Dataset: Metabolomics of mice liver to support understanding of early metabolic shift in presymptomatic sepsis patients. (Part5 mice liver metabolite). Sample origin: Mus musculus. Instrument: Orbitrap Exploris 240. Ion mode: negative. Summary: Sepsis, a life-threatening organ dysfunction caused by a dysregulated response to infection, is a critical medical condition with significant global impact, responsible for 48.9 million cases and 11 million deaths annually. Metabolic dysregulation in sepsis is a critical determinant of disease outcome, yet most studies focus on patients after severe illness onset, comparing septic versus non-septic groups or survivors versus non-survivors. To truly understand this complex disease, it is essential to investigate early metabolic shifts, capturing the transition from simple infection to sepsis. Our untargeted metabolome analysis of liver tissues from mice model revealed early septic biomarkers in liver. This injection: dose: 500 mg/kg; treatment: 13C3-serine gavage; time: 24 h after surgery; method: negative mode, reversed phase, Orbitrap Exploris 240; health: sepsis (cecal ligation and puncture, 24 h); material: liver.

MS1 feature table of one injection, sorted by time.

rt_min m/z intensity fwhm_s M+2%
9.83 102.934 7.0e4 5 -
9.84 294.880 4.1e4 53 -
9.84 308.864 3.5e4 9 -
9.85 353.213 4.4e4 3 -
9.85 468.816 3.6e4 7 -
9.85 624.707 3.5e4 20 -
9.86 203.074 4.4e4 24 -
9.86 324.908 3.5e4 12 -
9.87 321.872 3.5e4 10 -
9.88 102.933 9.2e4 5 -
9.88 231.871 3.5e4 18 -
9.88 306.908 3.5e4 19 -
9.91 325.833 5.7e4 133 -
9.91 417.848 3.5e4 15 -
9.93 212.911 9.6e4 4 -
9.93 165.844 5.2e4 15 -
9.93 127.942 4.6e4 8 -
9.93 285.853 4.6e4 5 -
9.93 142.929 4.1e4 3 -
9.93 397.139 4.1e4 19 -
9.94 219.951 1.0e5 11 -
9.94 102.933 8.8e4 3 -
9.94 219.845 5.4e4 71 -
9.94 171.947 4.5e4 24 -
9.94 132.923 4.0e4 28 -
9.94 594.838 3.8e4 7 -
9.94 557.871 3.7e4 5 -
9.95 124.891 3.6e4 8 -
9.95 672.780 3.6e4 22 -
9.95 679.705 3.6e4 32 -
9.95 561.865 3.5e4 7 -
9.96 223.901 1.1e5 12 -
9.96 263.866 4.9e4 68 -
9.96 344.864 4.1e4 16 -
9.96 309.174 3.8e4 18 -
9.96 611.718 3.6e4 11 -
9.97 793.690 3.6e4 14 -
9.97 290.890 3.4e4 10 -
9.98 612.331 1.3e5 5 -
9.98 464.164 4.3e4 15 -
9.98 355.849 3.7e4 22 -
9.98 538.826 3.5e4 31 -
9.99 596.010 2.0e5 4 71
9.99 619.016 5.3e4 3 -
9.99 233.890 3.9e4 26 -
9.99 624.754 3.9e4 31 -
10.01 288.937 4.2e4 14 -
10.01 100.953 3.8e4 27 -
10.01 262.858 3.7e4 5 -
10.01 403.849 3.5e4 3 -
10.01 539.826 3.5e4 20 -
10.01 414.851 3.4e4 11 -
10.02 102.934 7.5e4 5 -
10.02 485.130 7.0e4 6 -
10.02 541.824 4.3e4 14 -
10.03 588.331 1.7e5 4 -
10.03 475.175 6.1e4 7 -
10.03 478.777 4.8e4 91 -
10.03 553.118 4.7e4 7 -
10.03 223.951 4.1e4 45 -
10.04 407.188 1.4e5 5 -
10.04 424.178 4.7e4 8 -
10.04 250.884 3.9e4 54 -
10.04 305.870 3.8e4 29 -
10.04 357.922 3.6e4 24 -
10.05 341.076 7.9e4 3 -
10.05 407.879 4.8e4 9 -
10.05 325.907 3.9e4 103 -
10.05 199.887 3.7e4 26 -
10.06 390.098 7.5e4 3 -
10.06 318.070 5.7e4 4 -
10.06 372.901 3.9e4 38 -
10.06 380.070 3.6e4 3 -
10.07 219.951 9.6e4 7 -
10.07 102.933 6.5e4 5 -
10.07 500.279 5.5e4 3 -
10.07 463.890 4.6e4 18 -
10.07 155.897 4.2e4 26 -
10.07 141.936 3.5e4 42 -
10.08 669.749 3.9e4 45 -
10.09 318.798 3.8e4 20 -
10.11 426.829 3.9e4 71 -
10.13 573.789 4.9e4 52 -
10.13 617.768 4.3e4 45 -
10.13 474.781 4.2e4 56 -
10.13 556.720 3.9e4 23 -
10.13 228.897 3.6e4 20 -
10.14 262.858 3.8e4 5 -
10.15 204.018 3.8e4 3 -
10.16 309.857 4.9e4 113 -
10.17 557.871 3.8e4 17 -
10.19 452.923 5.3e4 62 -
10.20 462.878 9.2e4 32 -
10.20 219.951 7.9e4 3 -
10.20 204.897 3.5e4 7 -
10.20 320.834 3.5e4 9 -
10.21 519.778 3.6e4 13 -
10.24 160.977 5.1e4 193 -
10.24 302.874 4.3e4 176 -
10.24 342.854 4.1e4 28 -
